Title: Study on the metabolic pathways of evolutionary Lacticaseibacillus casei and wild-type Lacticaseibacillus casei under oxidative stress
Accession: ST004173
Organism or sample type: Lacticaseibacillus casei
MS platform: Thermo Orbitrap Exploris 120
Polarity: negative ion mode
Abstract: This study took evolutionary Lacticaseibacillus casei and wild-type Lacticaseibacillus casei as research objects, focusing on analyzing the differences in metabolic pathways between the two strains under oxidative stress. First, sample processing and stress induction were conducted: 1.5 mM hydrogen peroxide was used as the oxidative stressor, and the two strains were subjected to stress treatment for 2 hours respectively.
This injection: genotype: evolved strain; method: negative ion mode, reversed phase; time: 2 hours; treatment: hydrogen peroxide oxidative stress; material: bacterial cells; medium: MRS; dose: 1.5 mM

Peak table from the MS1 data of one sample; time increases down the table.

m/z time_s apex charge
82.267 202 3.8e5 -
911.920 202 7.9e5 2
486.257 202 6.4e5 1
405.224 202 5.7e5 -
721.389 202 5.2e5 -
498.294 202 4.6e5 -
316.188 202 2.3e6 1
866.391 202 1.8e6 1
610.285 202 1.7e6 1
598.321 202 1.7e6 1
342.167 202 1.5e6 1
401.241 202 1.1e6 1
491.218 202 8.9e5 -
637.357 203 5.8e5 1
872.917 203 5.6e5 2
805.422 203 1.7e6 1
778.411 203 1.2e6 1
922.428 203 9.1e5 1
678.298 203 7.5e5 2
826.397 203 7.2e5 1
738.326 203 4.7e5 -
400.220 203 4.5e5 -
553.231 203 2.8e6 1
682.341 203 2.0e6 1
733.317 203 2.0e6 1
770.372 203 1.9e6 -
545.283 203 1.8e6 1
726.380 203 1.7e6 1
312.157 203 1.5e6 -
697.317 203 1.4e6 1
771.354 203 1.1e6 1
227.140 203 9.7e5 -
415.220 203 8.1e5 -
263.141 203 7.4e5 -
558.278 203 4.7e5 -
378.203 203 4.6e5 -
492.223 203 4.2e5 -
895.386 203 3.9e5 2
636.301 204 3.0e6 1
355.162 204 2.9e6 1
592.266 204 1.8e6 1
545.238 204 9.6e5 1
401.204 204 9.1e5 1
575.283 204 5.0e5 -
890.238 204 5.0e5 2
863.782 204 5.0e5 2
447.189 204 4.9e5 1
475.257 204 4.7e5 -
956.451 204 4.4e5 -
685.353 204 4.3e5 -
535.289 204 4.3e5 -
739.328 204 4.0e5 -
537.305 204 4.0e5 -
300.193 204 2.7e6 1
720.304 204 2.1e6 1
887.428 204 1.9e6 1
711.333 204 1.0e6 1
189.077 204 9.8e5 -
465.199 204 6.8e5 -
812.444 204 6.2e5 1
181.062 204 3.8e5 -
358.198 204 1.7e6 -
223.109 204 8.3e5 -
374.157 204 6.4e5 -
303.120 204 6.2e5 -
657.323 204 4.3e5 -
336.170 204 3.9e5 -
652.330 204 3.9e5 -
640.332 204 2.9e6 1
769.375 204 1.4e6 -
843.814 204 9.7e5 2
567.279 204 8.4e5 -
702.333 204 7.9e5 1
413.168 204 6.4e5 -
419.208 204 5.9e5 -
514.216 204 5.8e5 -
794.843 204 5.5e5 2
774.391 204 5.1e5 1
669.311 204 4.7e5 1
137.024 204 4.5e5 -
548.200 204 4.5e5 -
962.454 205 8.5e5 2
318.146 205 7.8e5 1
318.110 205 6.0e5 -
178.051 205 6.0e5 -
631.311 205 5.7e5 1
388.173 205 5.5e5 -
656.326 205 5.1e5 -
479.215 205 5.1e5 1
389.146 205 4.8e5 -
332.162 205 3.9e5 -
608.342 205 2.3e6 1
188.093 205 1.9e6 -
854.428 205 1.7e6 1
665.364 205 1.7e6 1
690.311 205 1.6e6 1
441.200 205 1.6e6 1
811.422 205 8.9e5 -
741.380 205 7.6e5 -
893.439 205 7.6e5 1
272.104 205 7.5e5 -
387.225 205 4.7e5 -
565.264 205 4.6e5 1
630.301 205 4.0e5 -
405.177 205 3.8e5 -
527.284 205 2.1e6 1
243.172 205 1.8e6 1
298.093 205 1.8e6 1
568.261 205 9.0e5 -
555.279 205 4.5e5 -
808.390 205 4.2e5 2
324.157 205 4.2e5 -
79.314 205 4.0e5 -
544.281 205 3.9e5 -
779.880 206 2.4e6 2
655.343 206 1.8e6 1
413.204 206 5.9e5 -
843.338 206 4.4e5 -
377.194 206 4.3e5 -
490.195 206 2.7e6 1
425.204 206 2.6e6 1
369.178 206 1.7e6 1
328.224 206 1.4e6 1
648.314 206 7.7e5 1
342.119 206 5.9e5 -
667.289 206 5.2e5 2
405.225 206 5.0e5 -
487.241 206 4.6e5 -
633.271 206 9.3e5 1
760.335 206 7.7e5 1
664.296 206 5.8e5 1
944.451 206 4.9e5 1
698.337 206 8.2e5 -
401.241 206 7.3e5 -
403.162 206 7.1e5 1
230.103 206 5.2e5 -
800.892 206 4.3e5 2
459.246 206 4.0e5 -
421.137 206 3.9e5 -
721.389 206 3.8e5 -
312.157 207 2.0e6 1
314.115 207 7.8e5 -
348.133 207 6.8e5 -
555.315 207 5.2e5 1
301.141 207 4.9e5 -
468.247 207 4.7e5 -
261.125 207 1.8e6 1
819.438 207 1.3e6 1
427.184 207 1.3e6 1
429.236 207 9.4e5 1
330.110 207 6.7e5 -
383.194 207 4.3e5 -
553.263 207 3.9e5 -
649.788 207 2.2e6 2
440.252 207 1.1e6 1
190.087 207 9.0e5 -
72.266 207 8.9e5 -
724.317 207 8.2e5 1
173.093 207 7.6e5 -
287.125 207 7.0e5 -
350.172 207 6.3e5 -
638.282 207 5.5e5 -
389.183 207 4.6e5 -
604.239 207 4.0e5 -
814.794 207 3.8e5 2
770.407 207 1.9e6 1
541.300 207 1.7e6 1
280.119 207 1.2e6 1
454.267 207 1.0e6 1
480.283 207 7.9e5 -
172.077 207 7.9e5 -
686.367 207 6.5e5 1
659.309 207 5.5e5 1
397.246 208 2.4e6 1
215.104 208 1.5e6 1
754.412 208 1.1e6 1
427.256 208 4.8e5 -
519.267 208 4.7e5 -
585.267 208 3.9e5 1
259.130 208 2.5e6 1
399.189 208 9.8e5 -
518.262 208 7.1e5 -
334.118 208 5.9e5 -
646.256 208 5.5e5 -
525.232 208 5.2e5 -
302.151 208 4.5e5 -
564.232 208 4.1e5 1
606.763 208 3.9e5 -
247.073 208 3.8e5 -
318.110 208 3.3e6 1
511.289 208 3.0e6 1
525.305 208 9.8e5 1
197.093 208 7.8e5 -
501.257 208 5.9e5 -
715.279 209 2.0e6 1
691.342 209 1.4e6 1
479.215 209 7.1e5 1
633.291 209 5.2e5 -
378.167 209 4.8e5 1
413.241 209 4.6e5 -
